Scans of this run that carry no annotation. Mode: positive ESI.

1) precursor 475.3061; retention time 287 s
Peak m/z | rel_int
133.0815 | 6
166.0875 | 2
177.1067 | 4
254.1397 | 3
472.2994 | 2
472.8245 | 2
473.3468 | 67
475.3063 | 100

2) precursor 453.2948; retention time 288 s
Peak m/z | rel_int
80.0472 | 2
85.0954 | 2
89.0550 | 2
90.0627 | 1
133.0834 | 5
177.1094 | 1
195.1155 | 2
210.1113 | 1
239.1421 | 1
283.1734 | 2
336.1949 | 1
351.2054 | 2
409.0148 | 1
422.9671 | 1
450.7914 | 2
451.2837 | 2
451.3549 | 1
453.2948 | 100

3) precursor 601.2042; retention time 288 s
Peak m/z | rel_int
89.0465 | 1
165.0847 | 2
233.0784 | 5
237.1114 | 2
243.1524 | 3
299.9189 | 2
374.8139 | 1
381.0933 | 10
382.0961 | 3
478.2769 | 1
479.1647 | 7
497.8108 | 2
552.5276 | 2
557.3025 | 2
579.2796 | 2
581.7377 | 2
581.8183 | 2
601.2040 | 100

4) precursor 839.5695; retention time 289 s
Peak m/z | rel_int
162.1185 | 1
389.0925 | 1
504.7182 | 1
794.6088 | 1
818.6029 | 1
835.5559 | 1
835.6323 | 2
836.6274 | 2
837.6236 | 1
839.5698 | 100

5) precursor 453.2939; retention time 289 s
Peak m/z | rel_int
85.0969 | 1
102.0635 | 1
120.0725 | 1
122.0611 | 1
123.0526 | 1
124.0754 | 1
133.0794 | 2
155.0979 | 1
166.0896 | 2
190.1178 | 1
221.1391 | 1
323.7457 | 1
351.1965 | 2
420.8757 | 1
421.2239 | 1
450.7834 | 2
451.2870 | 1
453.2929 | 100

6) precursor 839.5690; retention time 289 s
Peak m/z | rel_int
89.0548 | 1
133.0840 | 1
177.1138 | 1
215.1261 | 1
819.6213 | 1
826.7076 | 1
835.6240 | 1
836.6331 | 1
837.5469 | 1
839.5707 | 100

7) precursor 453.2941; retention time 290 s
Peak m/z | rel_int
80.0465 | 1
89.0539 | 4
113.1282 | 1
133.0841 | 2
155.0947 | 1
166.0899 | 1
177.1064 | 1
232.1315 | 1
245.2253 | 1
269.0715 | 1
279.2028 | 1
334.1923 | 1
438.1255 | 1
442.8082 | 1
450.2802 | 1
451.2942 | 2
451.7818 | 1
453.2937 | 100

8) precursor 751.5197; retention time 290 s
Peak m/z | rel_int
748.5568 | 1
751.5178 | 100

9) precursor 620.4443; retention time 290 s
Peak m/z | rel_int
477.9936 | 4
540.0060 | 6
617.4240 | 2
620.4426 | 100

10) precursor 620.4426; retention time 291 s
Peak m/z | rel_int
477.9887 | 2
540.0035 | 5
558.0154 | 2
620.4429 | 100

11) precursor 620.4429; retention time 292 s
Peak m/z | rel_int
477.9938 | 2
540.0093 | 1
620.4428 | 100

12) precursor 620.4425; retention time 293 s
Peak m/z | rel_int
475.9952 | 2
540.0075 | 3
558.0119 | 2
620.4424 | 100

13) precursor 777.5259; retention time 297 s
Peak m/z | rel_int
355.2810 | 92
356.2845 | 14
357.2912 | 2
389.1670 | 4
445.2337 | 100
446.2371 | 25
447.2409 | 6

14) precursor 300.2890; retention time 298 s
Peak m/z | rel_int
85.1033 | 10
109.0954 | 8
111.1108 | 9
141.1163 | 6
155.1454 | 8
162.1382 | 7
194.1583 | 5
209.1846 | 6
235.2452 | 8
245.2290 | 7
258.2540 | 7
260.1482 | 7
263.2384 | 16
281.2441 | 10
283.2693 | 14
283.2932 | 8
298.3517 | 12
300.2928 | 100

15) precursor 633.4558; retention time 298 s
Peak m/z | rel_int
217.1534 | 1
289.1383 | 1
300.2480 | 2
321.2840 | 1
337.1077 | 6
343.2162 | 1
354.2219 | 1
355.2823 | 1
386.1703 | 2
391.2535 | 2
448.2002 | 1
568.0779 | 1
579.2669 | 2
580.9665 | 2
630.3998 | 3
631.0466 | 1
631.4127 | 7
633.4551 | 100

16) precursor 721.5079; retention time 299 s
Peak m/z | rel_int
383.1807 | 1
383.2274 | 2
385.1853 | 4
407.0607 | 1
415.2428 | 1
417.0060 | 1
457.1009 | 1
594.3447 | 1
596.2616 | 1
622.0370 | 2
649.4046 | 2
667.7123 | 1
676.4250 | 1
718.5054 | 1
718.9491 | 2
719.4448 | 2
719.5319 | 1
721.5085 | 100

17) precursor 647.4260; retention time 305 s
Peak m/z | rel_int
203.1819 | 9
230.1489 | 8
311.2732 | 9
335.1826 | 13
337.0522 | 8
337.1064 | 100
338.1105 | 15
365.1379 | 16
407.2375 | 8
451.3539 | 8
457.2821 | 11
481.3321 | 9
509.0299 | 10
625.6675 | 14
630.4943 | 8
644.5857 | 9
645.4547 | 21
647.4170 | 73

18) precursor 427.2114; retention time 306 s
Peak m/z | rel_int
167.0990 | 3
175.1450 | 4
179.0693 | 11
189.1638 | 5
225.0780 | 10
241.2002 | 4
253.1718 | 4
296.0417 | 4
299.1503 | 4
300.2913 | 4
313.2565 | 4
319.2978 | 4
367.1248 | 4
393.3447 | 4
411.3069 | 4
425.3283 | 4
425.3663 | 5
427.2126 | 100

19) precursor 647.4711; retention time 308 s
Peak m/z | rel_int
153.0013 | 7
219.1003 | 7
221.1084 | 7
305.2499 | 6
333.7057 | 10
335.2160 | 6
337.1065 | 71
339.2475 | 7
389.9387 | 9
390.9706 | 8
484.7569 | 6
509.3162 | 18
611.2255 | 7
626.3527 | 6
644.6976 | 8
645.4423 | 9
645.7328 | 6
647.4750 | 100

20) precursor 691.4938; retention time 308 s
Peak m/z | rel_int
133.0816 | 5
226.9426 | 5
254.1422 | 6
277.1576 | 6
337.1077 | 12
365.1434 | 17
365.2409 | 5
374.9647 | 5
385.1529 | 6
385.3834 | 5
435.2295 | 6
631.4138 | 6
671.4474 | 6
680.5229 | 8
688.4249 | 14
688.4722 | 9
689.4598 | 11
691.4973 | 100

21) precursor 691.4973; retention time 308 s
Peak m/z | rel_int
139.0696 | 4
173.1342 | 5
230.1436 | 4
341.1288 | 4
365.1363 | 6
399.1952 | 3
411.3199 | 4
451.2554 | 4
457.3033 | 5
519.3558 | 4
575.2809 | 3
596.8570 | 5
614.1083 | 3
688.4495 | 4
689.4480 | 5
689.5325 | 4
689.9522 | 4
691.4919 | 100

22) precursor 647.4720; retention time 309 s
Peak m/z | rel_int
89.0508 | 3
177.1133 | 5
201.1686 | 4
244.1425 | 4
247.1343 | 4
255.1963 | 4
337.1026 | 47
440.3294 | 4
531.4099 | 4
560.2933 | 4
611.4672 | 4
644.1376 | 5
645.2949 | 4
645.3813 | 8
645.4478 | 4
645.5717 | 4
645.6738 | 5
647.4681 | 100

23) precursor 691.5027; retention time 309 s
Peak m/z | rel_int
154.0818 | 5
219.0713 | 4
221.0443 | 4
231.0777 | 4
234.9867 | 6
294.2524 | 4
365.1439 | 4
376.9164 | 4
377.1886 | 5
621.3554 | 5
673.4334 | 5
687.4598 | 5
688.3646 | 4
688.5920 | 7
688.9188 | 4
689.3777 | 6
689.4551 | 6
691.4945 | 100

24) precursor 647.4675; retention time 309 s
Peak m/z | rel_int
173.0780 | 6
187.0197 | 4
234.2178 | 4
293.2018 | 4
295.2712 | 4
306.9848 | 4
311.1783 | 4
335.2224 | 4
337.1059 | 34
383.3058 | 5
407.9289 | 6
440.7949 | 4
473.3455 | 4
643.9796 | 4
644.9965 | 4
645.0466 | 4
645.4300 | 12
647.4707 | 100

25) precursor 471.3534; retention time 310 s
Peak m/z | rel_int
125.0926 | 20
173.9538 | 20
241.2472 | 18
243.0861 | 18
277.1194 | 20
309.2514 | 19
331.2244 | 24
339.2685 | 34
359.2819 | 18
383.3273 | 15
393.3089 | 21
425.3352 | 20
430.2410 | 18
442.2383 | 18
453.3318 | 100
453.5513 | 15
454.3354 | 41
469.3200 | 35

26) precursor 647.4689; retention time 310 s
Peak m/z | rel_int
195.0987 | 6
234.9778 | 6
235.1603 | 6
267.1532 | 5
274.9890 | 4
281.9032 | 5
316.1957 | 5
337.1058 | 39
340.2958 | 5
433.2296 | 4
439.3521 | 6
447.2787 | 5
549.1950 | 4
562.5233 | 4
581.2522 | 4
643.8862 | 4
643.9979 | 4
647.4711 | 100

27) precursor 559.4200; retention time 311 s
Peak m/z | rel_int
240.9733 | 3
249.1409 | 2
280.2045 | 2
293.1786 | 2
306.9621 | 3
326.2724 | 4
414.2792 | 3
427.3641 | 3
434.2664 | 3
474.7894 | 4
490.3531 | 4
507.2746 | 3
539.4333 | 3
556.7235 | 3
557.3397 | 5
557.3854 | 5
557.9092 | 3
559.4156 | 100

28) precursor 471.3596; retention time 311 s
Peak m/z | rel_int
95.0807 | 5
103.0703 | 4
138.1234 | 3
182.0279 | 3
229.1952 | 3
267.1832 | 4
285.2531 | 3
335.2202 | 3
337.1342 | 2
343.2109 | 3
369.1229 | 3
387.2543 | 3
425.3401 | 5
453.3367 | 6
455.3560 | 4
469.3245 | 5
469.7738 | 3
471.3662 | 100

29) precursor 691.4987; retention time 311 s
Peak m/z | rel_int
146.0083 | 8
163.1380 | 7
191.1095 | 7
210.1192 | 7
303.2369 | 8
381.1409 | 7
401.1844 | 7
528.4168 | 7
571.3412 | 8
595.1790 | 8
631.4260 | 11
680.5673 | 7
688.4398 | 9
688.5094 | 10
689.4083 | 12
689.4872 | 10
689.7287 | 7
691.4937 | 100

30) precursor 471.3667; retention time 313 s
Peak m/z | rel_int
85.0952 | 2
175.0046 | 3
182.0791 | 2
191.0991 | 3
197.0106 | 2
219.1716 | 2
232.1763 | 2
245.0270 | 2
267.2203 | 2
270.2302 | 3
293.1795 | 3
331.1624 | 2
363.2419 | 2
371.2030 | 2
385.2560 | 2
433.3643 | 2
455.3154 | 3
471.3661 | 100

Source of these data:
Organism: Homo sapiens
MS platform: maXis
Clinical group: healthy
Material: feces
Title: DrugMetabolism
